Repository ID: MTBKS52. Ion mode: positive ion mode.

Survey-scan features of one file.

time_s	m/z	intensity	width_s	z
340	771.237	9.6e1	3	1
342	567.163	1.6e2	5	1
343	689.200	1.3e3	3	1
344	773.255	1.1e2	4	-
345	771.205	1.5e2	4	1
347	411.033	5.6e2	4	1
347	213.148	1.1e2	3	-
349	579.127	2.7e2	3	1
350	557.158	6.5e2	3	1
350	759.204	1.4e2	3	-
363	699.185	2.3e2	3	-
365	659.191	1.5e2	4	-
369	689.200	2.9e2	5	1
373	557.160	1.4e2	4	1
377	689.201	2.0e2	3	1
379	399.195	2.3e2	5	1
379	430.124	1.8e2	3	1
379	179.141	1.1e2	4	-
380	481.312	9.6e1	3	1
384	761.223	4.2e3	3	1
384	801.213	9.2e2	4	1
384	796.257	6.4e2	4	1
384	824.291	1.4e2	3	1
384	778.225	1.3e2	4	-
385	558.162	5.5e2	3	1
385	1579.441	3.2e2	3	1
385	873.171	1.7e2	4	1
385	1539.444	1.2e2	3	1
385	556.155	1.1e2	3	-
385	547.282	1.1e2	4	-
397	549.302	1.1e2	4	-
419	158.960	1.2e2	81	-
420	599.301	1.6e2	3	1
421	497.136	1.4e2	4	1
425	331.073	1.2e3	3	1
425	714.062	9.9e1	3	1
425	332.082	2.8e2	3	-
427	527.148	8.1e2	3	1
430	710.362	1.7e3	3	-
430	351.203	1.5e3	2	-
430	711.366	1.2e3	3	1
430	293.204	1.0e3	2	-
430	195.134	4.4e2	4	1
430	276.201	4.0e2	3	-
430	679.433	3.6e2	3	1
430	294.213	2.7e2	3	1
430	505.348	2.7e2	3	1
430	715.369	2.3e2	3	-
430	383.148	1.5e2	4	-
430	621.431	1.4e2	2	1
430	257.188	1.3e2	3	1
430	603.417	1.3e2	3	-
430	487.337	1.3e2	3	1
430	681.419	1.3e2	3	1
430	213.148	1.1e2	2	-
430	708.366	9.8e1	3	-
430	367.186	9.6e1	4	-
430	364.131	2.0e2	5	1
430	149.131	1.6e2	4	1
432	497.145	1.1e2	4	-
433	158.963	9.6e1	3	-
438	527.147	5.2e2	4	1
449	158.961	1.2e2	20	-
451	165.128	1.4e2	3	1
452	147.116	1.1e2	4	1
455	366.146	9.9e1	5	1
455	277.211	7.7e2	4	1
455	385.163	1.6e2	5	1
455	685.447	1.5e2	4	-
455	307.085	1.2e2	7	1
456	714.391	2.2e3	3	-
456	353.218	1.8e3	3	-
456	715.397	1.7e3	3	1
456	295.217	1.3e3	3	-
456	195.133	7.1e2	4	1
456	683.464	5.5e2	4	1
456	296.227	3.7e2	3	1
456	719.401	3.5e2	3	1
456	149.130	3.0e2	4	1
456	489.350	2.8e2	3	1
456	213.146	2.5e2	4	-
456	508.364	1.8e2	3	-
456	607.448	1.7e2	3	-
456	625.462	1.6e2	3	-
456	159.116	1.5e2	3	1
456	1044.638	1.2e2	3	1
456	1097.547	1.0e2	2	1
456	133.100	9.6e1	4	-
456	354.229	5.6e2	4	1
456	712.400	1.7e2	3	-
456	177.126	1.6e2	4	1
456	266.057	1.1e2	5	-
456	348.273	9.7e1	5	-
457	266.061	1.1e2	5	-
461	598.313	1.5e2	3	-
461	599.315	1.0e2	4	-
461	238.064	1.4e2	5	-
462	482.225	1.1e3	3	-
462	179.135	8.1e2	3	-
462	161.125	7.0e2	3	-
462	483.231	6.7e2	3	1
462	197.151	3.3e2	4	-
462	485.237	2.8e2	3	-
462	180.145	2.1e2	4	-
462	269.081	1.8e2	5	-
462	162.134	1.7e2	4	-
462	271.083	1.7e2	4	-
462	119.083	1.2e2	4	-
462	133.100	1.2e2	3	1
462	137.131	1.0e2	4	-
462	237.144	1.9e2	3	1
462	487.237	1.0e2	3	1
463	279.090	1.3e2	4	-
476	257.225	1.4e2	4	1
477	639.234	1.6e2	5	1
477	283.237	1.0e2	6	-
477	549.299	9.2e2	4	1
477	567.310	4.5e2	4	1
477	607.301	3.4e2	6	1
477	301.250	2.6e2	4	1
477	638.231	2.3e2	4	-
477	531.291	2.1e2	5	1
477	513.277	9.7e1	3	-
481	158.961	1.3e2	23	1
489	158.959	1.0e2	6	1
507	293.209	1.2e2	5	1
507	311.219	1.4e2	6	1
511	158.961	1.2e2	116	-
546	387.170	1.6e3	5	1
546	404.204	2.5e2	6	-
546	466.218	1.7e2	6	-
546	267.123	1.3e2	6	-
547	409.157	5.4e2	6	1
547	432.234	3.6e2	8	1
547	795.330	2.6e2	5	1
547	105.069	2.3e2	6	-
547	790.375	1.2e2	5	1
547	474.244	1.7e2	6	1
548	418.219	1.8e2	8	1
548	121.065	1.5e2	6	1
593	183.080	1.3e2	6	1
604	460.261	1.0e2	6	-
605	460.267	1.1e2	6	1
606	318.298	1.1e2	6	-
612	337.234	1.7e2	12	1
620	730.280	1.8e2	7	1
621	497.307	2.6e2	6	1
621	367.142	1.3e2	6	2
621	335.256	1.2e2	5	-
621	699.351	7.3e2	6	1
621	353.265	6.1e2	6	1
621	694.397	2.6e2	6	1
621	659.358	2.6e2	6	1
622	261.220	1.3e2	7	-
622	705.329	1.1e2	5	-
625	381.260	1.6e2	6	1
627	335.252	1.0e2	7	-
628	476.271	7.1e2	6	1
630	520.286	4.7e2	6	-
630	540.304	1.3e2	6	1
630	492.265	1.2e2	3	1
631	518.314	2.7e3	6	1
631	521.277	1.1e2	7	-
636	730.282	2.3e2	6	1
636	731.279	1.4e2	4	-
636	275.199	1.2e2	6	1
637	353.264	7.2e2	6	1
637	293.209	2.8e2	6	1
637	699.350	9.6e2	6	1
637	694.397	3.2e2	6	1
637	261.220	1.4e2	6	1
637	705.323	1.0e2	5	2
638	335.255	2.3e2	8	1
642	476.271	9.3e2	6	1
645	518.315	2.3e3	6	1
645	540.308	1.0e2	5	1
645	492.267	1.3e2	5	-
650	520.265	1.2e2	7	1
659	278.218	2.8e2	5	1
660	277.210	9.6e2	6	-
661	577.276	9.6e1	5	-
665	277.214	4.0e2	5	1
667	701.373	1.2e2	4	1
669	505.253	2.9e2	6	1
669	527.234	3.5e2	6	1
669	334.245	3.1e2	7	-
669	487.242	2.7e2	6	1
669	1009.498	2.2e2	4	1
669	469.234	1.1e2	7	-
670	333.237	1.1e3	7	1
670	469.228	1.2e2	5	-
671	982.538	1.3e2	6	-
674	478.282	2.5e3	5	1
674	337.272	3.1e2	5	1
674	955.571	1.3e2	4	1
674	500.270	1.1e2	6	1
675	997.620	1.2e2	4	1
677	520.316	5.1e3	3	-
677	521.332	2.8e3	5	1
677	1039.665	4.6e2	3	1
677	542.317	3.8e2	6	1
677	1061.648	1.3e2	4	-
677	412.209	1.2e2	6	1
677	547.289	1.0e2	4	2
678	452.236	1.7e2	5	1
680	579.278	7.1e2	6	1
680	635.200	1.9e2	6	1
680	561.266	1.6e2	5	1
680	633.201	1.5e2	4	1
680	601.260	1.4e2	7	1
680	632.194	1.0e2	6	-
680	561.273	1.7e2	5	1
682	560.373	1.2e2	3	-
682	353.264	5.8e2	5	1
682	497.305	2.1e2	4	1
682	354.268	1.7e2	4	1
682	532.344	1.0e2	5	1
683	537.298	6.2e2	5	1
683	1051.611	1.3e2	3	-
683	261.221	1.3e2	7	-
684	522.277	8.9e2	5	1
684	482.321	1.6e2	4	1
684	337.270	1.3e2	4	1
684	701.375	9.6e1	6	-
689	527.236	1.7e2	8	1
690	982.534	3.5e2	4	1
690	469.231	2.8e2	7	1
690	955.576	1.8e2	4	1
690	460.279	1.8e2	4	1
690	500.276	1.0e2	7	1
690	478.280	3.3e3	6	1
690	487.241	4.9e2	7	1
690	333.240	2.9e2	7	1
690	984.547	2.3e2	3	1
690	500.270	1.1e2	5	1
691	1011.514	9.7e1	5	1
691	997.618	1.3e2	5	-
692	335.254	4.4e2	8	1
692	1024.584	1.2e2	6	-
692	507.269	1.1e2	7	-
693	1039.665	4.3e2	3	1
693	520.315	5.0e3	2	-
693	521.331	2.7e3	5	1
693	542.316	3.5e2	6	-
693	1056.629	3.0e2	4	1
693	452.240	1.8e2	5	1
693	412.210	1.1e2	4	-
697	579.279	2.7e2	8	1
697	560.376	2.4e2	6	1
697	537.297	1.3e3	5	1
697	560.373	2.6e2	4	1
697	546.357	2.0e2	4	-
697	335.258	1.8e2	3	-
697	544.272	1.2e2	4	2
697	568.232	9.7e1	5	-
698	353.261	1.3e3	5	-
698	1051.611	7.0e2	4	1
698	532.344	3.0e2	4	1
698	261.219	3.0e2	5	1
698	543.272	1.9e2	4	2
698	497.307	1.9e2	4	1
703	279.227	7.1e2	7	1
703	597.298	1.9e2	7	1
704	337.271	3.5e2	7	1
704	619.282	1.2e2	8	1
707	522.279	4.0e2	6	1
713	496.334	4.1e2	4	1
716	335.255	2.7e2	7	1
717	433.232	1.2e2	7	-
724	401.286	1.2e2	5	1
724	335.266	1.1e2	4	-
725	357.264	9.8e1	5	1
729	454.285	1.5e3	4	1
729	436.281	1.2e2	4	-
730	277.180	1.4e2	4	-
732	496.327	3.6e3	5	1
732	518.318	2.8e2	4	1
732	579.286	1.7e2	8	1
733	480.303	1.4e2	5	-
733	480.307	1.4e2	4	-
736	522.347	1.8e3	4	1
750	480.304	2.5e2	6	1
753	522.349	1.5e3	5	1
764	546.317	1.0e2	4	1
767	588.362	1.4e2	4	1
777	337.270	5.0e2	9	1
777	531.263	1.5e2	6	-
779	509.283	1.4e2	9	-
779	546.317	1.2e2	5	-
779	510.351	1.1e2	6	-
781	874.513	1.3e2	4	1
781	895.495	5.9e2	5	1
781	531.397	4.6e2	6	1
781	711.464	3.6e2	4	1
781	873.513	3.1e2	5	1
781	549.411	2.7e2	4	1
781	890.540	1.7e2	4	1
781	659.356	1.4e2	5	1
781	693.447	1.1e2	5	1
782	531.401	4.9e2	6	1
782	588.363	1.1e2	4	1
787	465.214	1.7e2	5	2
787	466.214	1.2e2	4	2
789	353.266	1.5e2	5	1
794	435.248	1.1e2	9	1
794	337.270	4.3e2	10	1
795	457.228	1.5e2	9	1
795	417.235	1.8e2	10	1
803	353.268	1.4e2	3	-
813	447.245	5.6e2	12	-
813	465.255	7.1e2	11	1
813	505.248	6.6e2	13	1
813	312.258	4.4e2	13	1
813	483.267	2.6e2	11	1
813	988.508	1.2e2	8	1
814	311.249	1.5e3	14	-
814	965.528	7.0e2	8	1
814	270.093	1.3e2	15	2
814	511.220	1.3e2	9	2
814	947.521	9.9e1	7	1
814	987.510	2.4e2	8	1
814	448.250	1.7e2	10	-
814	1021.448	1.7e2	9	1
814	893.481	1.5e2	7	1
815	539.186	2.7e2	15	-
815	302.975	1.5e2	13	-
818	541.180	9.7e1	5	1
823	336.323	1.4e2	7	-
828	524.366	3.4e2	4	1
844	263.236	2.1e2	4	-
844	355.283	1.3e2	4	-
845	337.271	1.7e2	5	-
847	352.320	2.1e2	4	-
848	374.299	1.5e2	6	-
848	261.220	9.9e1	4	-
849	335.149	4.9e2	4	1
849	279.222	1.1e3	2	-
849	280.232	3.3e2	4	1
853	733.442	3.4e3	7	1
853	711.461	1.3e3	7	1
853	549.409	1.0e3	7	1
853	756.521	5.4e2	3	1
853	739.417	5.0e2	4	2
853	497.305	4.5e2	4	1
853	728.489	4.4e2	7	1
853	335.255	3.4e2	5	1
853	384.188	3.4e2	8	2
853	742.494	2.9e2	4	1
853	693.449	2.0e2	7	1
853	271.082	1.5e2	5	-
853	667.376	1.3e2	6	-
853	1094.645	1.2e2	3	2
853	531.396	2.1e3	7	1
853	813.388	1.8e2	8	1
853	1443.907	1.5e2	3	1
853	707.393	1.3e2	7	-
853	767.384	1.2e2	8	1
853	815.375	1.1e2	8	1
857	271.190	1.9e2	7	1
857	385.187	1.7e2	8	1
857	263.236	1.5e2	5	1
857	337.271	1.2e2	7	-
858	600.409	1.3e3	3	1
858	599.402	3.4e2	4	-
858	617.412	3.0e2	4	1
858	615.396	1.6e2	4	-
858	583.411	1.2e2	3	1
858	355.280	1.2e2	4	-
858	672.419	1.1e2	4	1
858	633.409	3.4e2	4	1
858	616.407	1.6e2	4	-
874	270.093	2.0e2	22	-
874	987.511	1.4e2	12	-
875	447.243	1.1e3	20	-
875	539.186	2.9e2	23	1
875	966.530	1.1e2	13	-
875	465.254	1.0e3	20	1
875	505.247	6.0e2	21	1
875	311.255	3.6e2	19	-
877	448.249	3.0e2	19	-
877	965.526	2.1e2	11	-
877	1021.445	9.8e1	14	-
877	256.259	4.8e2	4	-
878	483.267	1.1e2	19	-
879	659.279	2.9e2	4	1
879	737.361	1.1e2	4	-
880	637.298	9.7e2	3	1
880	654.325	1.3e2	3	-
881	731.425	4.7e2	5	1
888	873.515	1.7e2	5	1
889	873.507	1.9e2	5	1
892	283.280	1.8e2	4	-
898	354.333	1.3e2	3	-
899	376.314	1.9e2	6	1
900	337.163	4.4e2	4	1
900	313.270	3.9e2	30	-
900	829.496	1.3e2	4	1
900	735.459	4.7e2	4	1
902	541.198	1.7e2	36	-
904	533.414	9.8e1	5	-
